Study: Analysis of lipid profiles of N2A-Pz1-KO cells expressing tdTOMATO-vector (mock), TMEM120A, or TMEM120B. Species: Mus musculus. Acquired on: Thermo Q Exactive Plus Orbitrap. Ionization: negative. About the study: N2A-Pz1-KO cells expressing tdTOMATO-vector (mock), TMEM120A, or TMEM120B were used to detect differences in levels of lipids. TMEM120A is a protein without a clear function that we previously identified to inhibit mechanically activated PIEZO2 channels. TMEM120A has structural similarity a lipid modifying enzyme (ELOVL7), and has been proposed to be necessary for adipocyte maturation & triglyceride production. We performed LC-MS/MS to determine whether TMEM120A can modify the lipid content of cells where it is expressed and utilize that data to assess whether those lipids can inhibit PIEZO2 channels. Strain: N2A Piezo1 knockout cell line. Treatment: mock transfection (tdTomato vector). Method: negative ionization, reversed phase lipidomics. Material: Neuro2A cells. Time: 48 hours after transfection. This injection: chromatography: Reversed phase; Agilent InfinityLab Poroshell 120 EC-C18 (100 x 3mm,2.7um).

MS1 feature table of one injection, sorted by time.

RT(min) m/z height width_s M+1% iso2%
10.16 405.226 5.3e4 9 - -
10.17 698.288 2.9e5 12 41 -
10.17 671.267 1.7e5 9 36 27
10.17 594.341 8.2e4 10 36 -
10.17 757.330 7.3e4 10 48 -
10.17 681.298 6.0e4 10 47 -
10.17 424.291 5.6e4 11 - -
10.18 358.296 2.2e5 11 23 -
10.18 461.291 1.3e5 10 - -
10.18 381.205 5.8e4 11 - -
10.18 655.421 4.9e4 9 48 -
10.19 215.129 5.2e4 11 - -
10.20 455.014 6.2e4 24 - -
10.21 341.270 8.6e4 11 - -
10.22 469.029 1.6e5 33 17 -
10.22 627.352 8.5e4 10 26 -
10.22 738.457 5.9e4 14 - -
10.22 414.294 4.9e4 13 - -
10.23 323.220 9.7e4 10 20 -
10.24 423.288 2.1e5 15 - -
10.24 221.024 1.6e5 2 - -
10.24 345.226 1.2e5 11 19 -
10.24 346.245 7.9e4 11 - -
10.25 413.291 1.8e5 13 - -
10.25 447.333 5.2e4 17 - -
10.25 799.464 5.0e4 11 41 -
10.26 438.294 1.0e5 9 - -
10.26 276.205 7.7e4 15 - -
10.26 233.045 5.4e4 3 - -
10.26 223.007 4.8e4 4 - -
10.27 303.235 7.6e4 10 - -
10.27 1027.676 5.0e4 5 46 -
10.28 554.325 3.2e5 19 32 8
10.28 552.330 1.4e5 12 31 -
10.28 508.341 1.1e5 10 - -
10.28 381.337 7.6e4 10 - -
10.28 485.396 6.1e4 8 29 -
10.28 313.275 4.9e4 9 - -
10.28 726.458 4.7e4 12 - -
10.28 347.242 1.5e5 10 21 -
10.28 644.393 1.0e5 11 - -
10.28 650.365 7.1e4 10 - -
10.28 910.393 6.7e4 10 44 -
10.28 344.230 5.3e4 12 - -
10.28 596.356 5.1e4 8 - -
10.28 321.205 5.1e4 14 - -
10.29 554.383 1.3e5 8 35 -
10.29 558.333 9.1e4 11 - -
10.30 568.362 2.4e5 12 33 -
10.30 365.270 1.7e5 10 - -
10.30 724.441 1.2e5 16 38 -
10.30 391.251 7.4e4 9 - -
10.30 640.336 6.4e4 7 - -
10.30 726.397 5.2e4 9 48 -
10.31 275.202 3.7e5 15 - -
10.31 746.384 3.1e5 10 39 -
10.31 1105.745 7.6e4 8 72 25
10.31 434.261 6.9e4 6 - -
10.31 585.352 6.5e4 12 - -
10.31 433.317 5.5e4 11 - -
10.31 233.045 5.0e4 3 - -
10.33 828.389 1.5e5 11 - -
10.33 632.394 5.8e4 20 - -
10.34 238.037 1.1e5 70 - -
10.34 495.309 5.3e4 15 - -
10.35 206.007 1.1e5 36 - -
10.35 265.048 5.8e4 35 - -
10.35 829.392 5.3e4 12 - -
10.38 489.343 7.4e4 14 - -
10.39 740.473 1.0e5 13 50 -
10.39 692.452 6.7e4 11 - -
10.39 604.362 4.8e4 16 - -
10.39 564.344 4.8e4 9 - -
10.41 299.259 1.6e5 13 - -
10.41 726.320 6.5e4 12 47 -
10.41 579.350 5.6e4 13 - -
10.41 452.315 4.9e4 8 - -
10.42 342.247 6.6e4 11 - -
10.42 237.041 5.7e4 65 - -
10.42 1003.677 5.2e4 7 - -
10.43 690.398 2.7e5 14 36 -
10.43 384.312 1.5e5 10 27 -
10.43 644.316 1.5e5 11 - -
10.44 578.346 1.8e5 12 - -
10.44 260.045 1.6e5 68 - -
10.44 772.402 1.1e5 14 35 -
10.44 612.328 8.6e4 20 56 -
10.44 1029.692 7.0e4 11 - -
10.45 229.208 1.4e5 3 - -
10.46 221.023 2.0e5 23 - -
10.47 220.027 3.0e5 46 - -
10.47 313.238 1.7e5 12 - -
10.47 463.306 1.0e5 10 - -
10.47 291.215 7.5e4 8 - -
10.47 208.991 6.5e4 72 - -
10.47 209.990 5.0e4 47 - -
10.47 332.230 3.1e5 9 - -
10.47 288.223 1.2e5 8 - -
10.47 518.325 8.9e4 17 - -
10.47 312.179 5.9e4 9 - -
10.47 227.310 4.9e4 7 - -
10.48 287.223 9.5e4 10 - -
10.49 473.211 1.2e5 10 33 -
10.50 289.219 4.0e5 10 16 -
10.50 463.328 3.3e5 12 - -
10.50 391.208 2.1e5 11 22 -
10.50 555.214 6.8e4 10 - -
10.50 534.356 4.9e4 9 - -
10.51 229.206 7.6e4 8 - -
10.52 323.189 1.6e5 10 - -
10.52 457.317 6.7e4 10 - -
10.53 279.224 2.4e5 11 - -
10.53 523.385 1.7e5 11 26 -
10.53 433.332 1.2e5 12 - -
10.53 464.331 1.0e5 11 - -
10.53 403.306 8.6e4 12 28 -
10.53 618.378 5.8e4 12 - -
10.53 298.247 7.0e4 11 - -
10.53 341.230 5.7e4 12 - -
10.53 439.283 5.3e4 12 - -
10.54 407.242 1.8e5 10 24 -
10.54 406.245 9.1e4 10 - -
10.54 417.212 5.3e4 15 - -
10.55 382.245 3.2e5 10 24 39
10.55 227.093 5.8e4 8 - -
10.56 435.258 1.3e5 8 - -
10.56 411.236 5.6e4 8 - -
10.56 361.257 4.8e4 10 - -
10.56 605.229 4.8e4 11 - -
10.57 373.205 1.5e5 11 - -
10.57 564.284 6.9e4 12 52 -
10.57 434.261 6.6e4 10 - -
10.57 1014.664 5.1e4 5 - -
10.58 339.235 1.9e5 11 - -
10.58 441.223 1.6e5 12 31 -
10.58 365.246 9.2e4 9 24 -
10.58 313.078 5.6e4 11 - -
10.59 780.505 2.5e5 15 41 -
10.59 590.334 5.9e4 15 - -
10.59 753.341 5.2e4 10 - -
10.60 234.026 1.6e5 73 - -
10.60 523.226 7.9e4 12 - -
10.60 265.217 1.3e5 12 - -
10.60 1013.661 5.1e4 12 - -
10.61 383.220 1.1e5 11 - -
10.61 834.339 6.6e4 10 37 -
10.61 899.509 4.9e4 13 - -
10.61 338.238 4.8e4 11 - -
10.63 671.334 1.1e5 13 - -
10.64 589.331 2.6e5 16 - -
10.64 403.264 4.9e4 12 - -
10.65 556.341 2.0e5 15 31 -
10.65 591.303 6.3e4 6 33 -
10.66 670.331 2.9e5 15 - -
10.66 752.337 1.3e5 13 - -
10.66 255.224 9.3e4 2 - -
10.66 373.307 8.6e4 11 21 -
10.66 235.022 1.4e5 68 - -
10.66 650.344 5.6e4 16 40 -
10.66 233.045 4.9e4 13 - -
10.67 311.205 3.7e5 11 23 -
10.67 217.003 2.9e5 7 - -
10.67 250.976 1.3e5 44 - -
10.67 307.041 8.3e4 66 - -
10.68 304.052 6.5e4 66 - -
10.68 265.030 6.3e4 35 - -
10.71 1015.712 4.8e4 4 47 -
10.72 233.030 8.5e4 68 - -
10.72 489.343 8.3e4 11 37 -
10.72 814.409 5.6e4 10 - -
10.72 236.042 5.4e4 80 - -
10.73 227.054 3.5e5 31 - -
10.73 253.345 5.7e4 9 - -
10.73 650.401 3.8e5 10 31 -
10.73 634.409 1.4e5 13 - -
10.73 373.010 1.1e5 26 - -
10.73 596.393 8.7e4 12 - -
10.73 630.414 4.9e4 6 - -
10.73 491.314 4.7e4 11 - -
10.74 439.307 2.1e5 19 32 -
10.74 678.437 7.3e4 12 - -
10.74 297.005 5.2e4 39 - -
10.75 642.435 3.7e5 11 - -
10.75 768.506 6.0e4 17 - -
10.76 217.003 2.7e5 30 - -
10.76 570.405 2.0e5 11 17 -
10.76 624.388 1.0e5 11 - -
10.76 554.383 8.8e4 11 - -
10.76 309.235 6.9e4 4 - -
10.76 233.045 4.7e4 3 - -
10.77 732.405 1.1e5 13 - -
10.77 367.249 8.2e4 9 - -
10.77 412.256 8.2e4 11 32 -
10.77 296.008 6.7e4 65 - -
10.78 299.259 2.1e5 11 - -
10.78 643.439 1.4e5 11 - -
10.78 338.195 1.1e5 11 - -
10.78 471.234 5.4e4 10 - -
10.78 635.412 5.3e4 10 - -
10.79 499.226 2.0e5 13 25 -
